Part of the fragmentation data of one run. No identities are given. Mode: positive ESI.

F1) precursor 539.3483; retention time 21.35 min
90.9766/1.3
129.9868/1.4
200.9529/1.4
226.9513/1.2
265.9626/4.3
311.2937/1.4
539.3477/100.0

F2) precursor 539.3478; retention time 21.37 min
90.9766/1.0
129.9875/1.9
200.9520/1.3
226.9532/1.2
265.9628/3.9
311.2961/1.5
539.3480/100.0

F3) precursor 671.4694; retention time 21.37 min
226.9528/1.1
265.9613/1.3
309.2807/1.2
311.2952/1.5
671.4703/100.0

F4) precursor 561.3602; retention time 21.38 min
560.3525/4.7
560.8554/3.5
561.3611/100.0

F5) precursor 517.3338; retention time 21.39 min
226.9520/2.4
517.3346/100.0

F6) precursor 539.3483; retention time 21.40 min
90.9770/1.5
129.9879/1.5
200.9524/1.5
226.9512/2.1
265.9631/5.1
311.2953/1.4
539.3481/100.0

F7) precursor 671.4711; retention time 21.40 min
90.9763/0.7
226.9522/1.2
265.9629/1.7
309.2780/1.1
311.2953/1.2
671.4703/100.0

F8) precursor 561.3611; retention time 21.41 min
311.2935/1.6
561.3604/100.0

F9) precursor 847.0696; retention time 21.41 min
226.9520/4.8
847.0694/100.0

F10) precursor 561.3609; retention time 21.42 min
311.2970/1.3
561.3606/100.0

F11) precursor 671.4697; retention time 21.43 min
226.9518/1.4
265.9617/1.7
309.2784/1.5
311.2951/1.6
671.4699/100.0

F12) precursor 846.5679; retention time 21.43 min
309.2798/5.6
846.5665/100.0

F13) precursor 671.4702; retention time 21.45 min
90.9772/0.6
129.9876/0.6
226.9521/1.5
265.9630/1.4
309.2802/1.5
311.2948/1.9
671.4711/100.0

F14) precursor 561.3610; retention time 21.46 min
561.3616/100.0

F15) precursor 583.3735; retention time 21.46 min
226.9523/2.4
242.9260/2.3
583.3745/100.0

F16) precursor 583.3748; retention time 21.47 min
226.9535/2.4
242.9258/4.2
311.2939/1.7
552.3591/2.1
583.3741/100.0

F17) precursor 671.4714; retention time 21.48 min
90.9768/0.7
226.9514/0.8
265.9626/1.7
309.2792/1.4
311.2954/1.2
312.2978/0.6
671.4712/100.0

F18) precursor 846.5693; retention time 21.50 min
226.9530/1.7
309.2797/5.7
310.2839/1.4
844.5900/1.5
846.5682/100.0

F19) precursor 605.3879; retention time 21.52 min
90.9765/6.5
129.9888/4.5
226.9517/9.6
265.9630/19.8
603.3795/3.8
605.3881/100.0

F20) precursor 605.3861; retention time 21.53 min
129.9875/4.4
226.9510/6.4
265.9630/15.5
603.3823/5.5
605.3877/100.0

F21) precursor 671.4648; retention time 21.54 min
90.9765/0.9
129.9873/0.6
226.9524/1.6
265.9631/2.0
309.2792/1.0
310.2830/0.6
311.2947/1.7
605.3857/0.6
669.4139/0.7
671.4714/100.0

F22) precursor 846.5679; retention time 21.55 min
226.9527/0.9
309.2793/4.6
310.2827/1.2
844.0914/1.3
844.5900/2.0
846.5678/100.0

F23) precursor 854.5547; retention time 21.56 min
226.9511/4.9
854.5533/100.0

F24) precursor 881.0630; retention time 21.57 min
226.9512/5.5
846.5667/100.0
847.0682/91.8
847.5724/48.4
848.0722/18.7
848.5705/4.2

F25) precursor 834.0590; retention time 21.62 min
309.2792/7.7
834.0609/100.0

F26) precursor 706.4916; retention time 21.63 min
226.9514/5.1
671.4692/28.7
671.9713/23.9
672.4719/9.6
704.4684/3.0
706.4904/100.0

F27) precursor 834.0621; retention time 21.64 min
90.9768/7.7
309.2774/6.2
832.5393/6.1
834.0600/100.0

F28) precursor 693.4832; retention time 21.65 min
309.2786/4.9
658.4653/4.7
693.4826/100.0

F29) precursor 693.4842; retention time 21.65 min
90.9768/3.7
226.9519/6.8
693.4838/100.0

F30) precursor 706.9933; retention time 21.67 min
671.4704/17.2
671.9727/12.7
672.4744/8.4
706.9932/100.0

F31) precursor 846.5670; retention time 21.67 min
226.9509/1.2
309.2794/5.2
846.5683/100.0

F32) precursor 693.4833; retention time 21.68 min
90.9765/2.7
226.9517/3.4
658.4603/2.4
693.4830/100.0

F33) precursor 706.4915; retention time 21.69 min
226.9516/4.8
671.4244/3.4
671.4713/15.2
671.9720/8.4
672.4763/4.0
706.4911/100.0

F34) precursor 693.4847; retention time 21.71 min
226.9513/3.1
693.4836/100.0

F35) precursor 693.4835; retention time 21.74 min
309.2802/2.3
311.2949/1.7
693.4838/100.0

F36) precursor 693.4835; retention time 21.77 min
309.2787/1.9
311.2943/1.4
693.4841/100.0

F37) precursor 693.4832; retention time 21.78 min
226.9500/1.4
309.2789/1.8
311.2941/2.1
693.4833/100.0

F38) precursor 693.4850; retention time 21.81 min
226.9521/1.2
309.2782/1.7
311.2941/2.0
693.4846/100.0

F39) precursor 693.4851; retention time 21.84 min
90.9768/0.9
226.9534/1.1
309.2799/1.3
311.2957/2.0
693.4844/100.0

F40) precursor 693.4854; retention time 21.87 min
226.9516/1.3
309.2790/1.1
311.2951/2.2
693.4843/100.0

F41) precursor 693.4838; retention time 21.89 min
226.9511/0.6
309.2787/1.8
310.2813/0.6
311.2942/2.6
660.4223/1.1
693.4828/100.0

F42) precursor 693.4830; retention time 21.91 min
226.9519/0.6
309.2797/2.0
311.2948/2.5
693.4839/100.0

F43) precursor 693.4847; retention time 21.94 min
226.9525/0.8
309.2793/2.0
310.2827/0.6
311.2950/2.1
312.2974/0.8
693.4841/100.0

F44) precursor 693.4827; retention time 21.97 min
226.9525/0.6
309.2794/2.0
311.2946/2.0
312.2991/0.6
693.4843/100.0

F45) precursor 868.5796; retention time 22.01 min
226.9514/3.5
255.0309/4.3
257.0303/3.1
309.2785/4.2
587.3857/17.4
588.3860/8.6
868.5810/100.0

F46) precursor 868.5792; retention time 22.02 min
226.9520/3.1
255.0312/4.8
309.2792/5.6
587.3857/8.7
588.3893/3.9
868.5795/100.0

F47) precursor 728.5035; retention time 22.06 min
693.4821/38.9
693.9838/37.5
694.4838/13.3
694.9865/5.5
728.5033/100.0

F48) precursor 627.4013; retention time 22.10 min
226.9519/4.9
627.4020/100.0

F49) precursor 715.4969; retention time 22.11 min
226.9514/3.9
680.4733/3.8
713.5156/7.3
715.4965/100.0

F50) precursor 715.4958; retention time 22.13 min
680.4758/2.8
684.4437/3.1
713.5186/3.0
715.4969/100.0

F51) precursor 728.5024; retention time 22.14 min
693.4842/9.2
693.9853/8.3
694.4862/3.0
728.5038/100.0

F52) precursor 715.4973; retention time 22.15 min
226.9529/2.7
309.2788/2.2
684.4443/1.8
715.4965/100.0

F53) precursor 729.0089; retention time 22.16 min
226.9531/3.1
693.4797/4.9
693.9890/3.2
694.4879/4.2
729.0072/100.0

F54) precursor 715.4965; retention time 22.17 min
226.9523/1.8
309.2806/1.9
311.2953/1.9
684.4427/1.2
715.4964/100.0

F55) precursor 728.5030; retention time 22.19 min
309.2802/3.1
693.4855/3.2
728.5042/100.0

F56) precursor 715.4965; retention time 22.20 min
226.9526/1.3
309.2799/1.7
311.2940/2.1
715.4965/100.0

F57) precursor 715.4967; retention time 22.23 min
265.9631/1.0
309.2789/1.5
311.2941/1.7
684.4414/0.7
715.4962/100.0

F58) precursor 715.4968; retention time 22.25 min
309.2801/1.9
311.2945/2.0
713.5152/0.6
715.4971/100.0

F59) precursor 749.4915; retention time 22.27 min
715.4963/100.0
715.9988/96.4
716.4995/37.9
717.0016/15.9

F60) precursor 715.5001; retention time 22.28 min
226.9510/0.6
309.2790/2.0
310.2829/0.8
311.2949/1.6
713.5156/0.7
715.4973/100.0

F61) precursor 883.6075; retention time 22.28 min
226.9509/5.9
881.5900/12.2
883.6050/100.0

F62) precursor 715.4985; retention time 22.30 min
265.9603/0.6
309.2791/1.9
310.2820/0.8
311.2954/1.5
312.2983/0.7
713.5164/1.7
715.4968/100.0

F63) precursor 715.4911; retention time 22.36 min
226.9514/0.7
265.9637/0.7
309.2797/2.3
311.2956/2.2
715.4971/100.0

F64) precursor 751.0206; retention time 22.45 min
715.4964/38.9
715.9998/42.4
716.4985/16.9
751.0195/100.0

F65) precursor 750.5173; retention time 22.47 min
715.4974/23.1
715.9989/15.6
716.4978/11.2
750.5177/100.0

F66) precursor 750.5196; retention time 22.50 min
226.9516/4.9
715.4977/8.6
715.9995/9.1
716.4968/5.4
750.5177/100.0

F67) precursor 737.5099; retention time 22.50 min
90.9767/6.4
226.9515/8.4
737.5103/100.0

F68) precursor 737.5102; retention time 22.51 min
90.9776/3.8
226.9509/7.5
737.5099/100.0

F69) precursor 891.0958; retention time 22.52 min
90.9762/4.7
226.9508/5.9
891.0961/100.0

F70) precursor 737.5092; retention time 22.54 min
158.9636/2.5
226.9510/5.1
265.9627/2.5
311.2946/2.3
735.4955/2.6
737.5097/100.0

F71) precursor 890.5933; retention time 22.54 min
90.9768/2.8
309.2809/4.3
890.5939/100.0

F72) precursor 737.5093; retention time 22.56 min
90.9769/1.7
226.9524/3.3
309.2796/2.5
311.2950/1.5
735.5002/9.1
737.5084/100.0

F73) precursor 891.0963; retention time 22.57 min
226.9529/2.9
309.2790/2.7
891.0954/100.0

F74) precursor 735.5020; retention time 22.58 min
226.9513/20.4
309.2808/11.2
311.2941/22.9
735.5013/100.0

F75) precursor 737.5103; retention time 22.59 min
226.9510/1.7
265.9623/1.0
309.2781/1.8
311.2953/1.5
735.5013/14.0
737.5101/100.0

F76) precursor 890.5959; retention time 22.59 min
226.9511/2.6
309.2797/4.7
888.6182/2.0
890.5939/100.0

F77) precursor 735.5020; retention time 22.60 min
90.9766/6.9
226.9518/9.5
309.2785/10.1
311.2939/15.6
735.5018/100.0

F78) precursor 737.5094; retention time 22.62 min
90.9769/1.0
226.9511/1.3
309.2794/1.4
311.2963/2.6
735.5021/11.9
737.5101/100.0

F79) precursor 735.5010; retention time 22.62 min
90.9771/6.8
226.9514/8.4
309.2795/23.2
311.2951/17.6
735.5007/100.0

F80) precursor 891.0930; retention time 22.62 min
226.9531/2.7
309.2790/2.5
888.6201/2.5
891.0966/100.0

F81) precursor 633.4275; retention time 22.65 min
90.9768/40.9
158.9644/11.3
226.9518/100.0
294.9389/7.5
362.9264/23.8
430.9140/9.1
633.4268/72.3

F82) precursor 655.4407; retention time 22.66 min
226.9514/4.0
655.4385/100.0

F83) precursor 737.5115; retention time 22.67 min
90.9770/1.0
226.9518/1.7
309.2799/1.6
311.2953/2.4
312.2971/0.8
735.5024/1.7
737.5104/100.0

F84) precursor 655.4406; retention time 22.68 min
624.4163/3.6
655.4391/100.0

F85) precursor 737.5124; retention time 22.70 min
226.9515/0.8
309.2797/1.7
311.2947/1.9
735.5026/1.8
737.5106/100.0

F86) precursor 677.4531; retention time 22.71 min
70.0651/4.1
115.0868/5.8
677.4518/100.0

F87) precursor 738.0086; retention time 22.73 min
129.9875/1.6
226.9516/1.4
265.9631/2.0
311.2948/1.7
735.5028/1.8
736.5031/2.2
738.0117/100.0

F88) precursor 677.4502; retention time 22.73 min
70.0656/5.2
115.0869/4.6
677.4519/100.0

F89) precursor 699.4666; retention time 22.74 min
90.9769/20.6
158.9650/5.3
226.9524/23.3
362.9266/15.5
430.9146/5.6
699.4653/100.0

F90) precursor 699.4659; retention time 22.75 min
90.9768/12.4
158.9648/7.4
226.9521/26.1
294.9413/4.9
362.9283/14.8
430.9131/5.6
697.4805/5.0
699.4653/100.0

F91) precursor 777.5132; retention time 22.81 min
265.9619/3.7
777.5131/100.0

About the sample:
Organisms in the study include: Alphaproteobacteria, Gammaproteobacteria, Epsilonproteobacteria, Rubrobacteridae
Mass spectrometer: maXis
Study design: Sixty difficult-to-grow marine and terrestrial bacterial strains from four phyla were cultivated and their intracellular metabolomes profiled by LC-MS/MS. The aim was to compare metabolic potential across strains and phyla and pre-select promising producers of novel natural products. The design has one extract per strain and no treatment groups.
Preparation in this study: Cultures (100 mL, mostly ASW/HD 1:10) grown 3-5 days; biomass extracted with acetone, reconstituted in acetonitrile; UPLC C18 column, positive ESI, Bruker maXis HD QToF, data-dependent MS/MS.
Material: bacterial cells
Method: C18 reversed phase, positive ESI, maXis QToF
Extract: acetone extract of biomass
Study: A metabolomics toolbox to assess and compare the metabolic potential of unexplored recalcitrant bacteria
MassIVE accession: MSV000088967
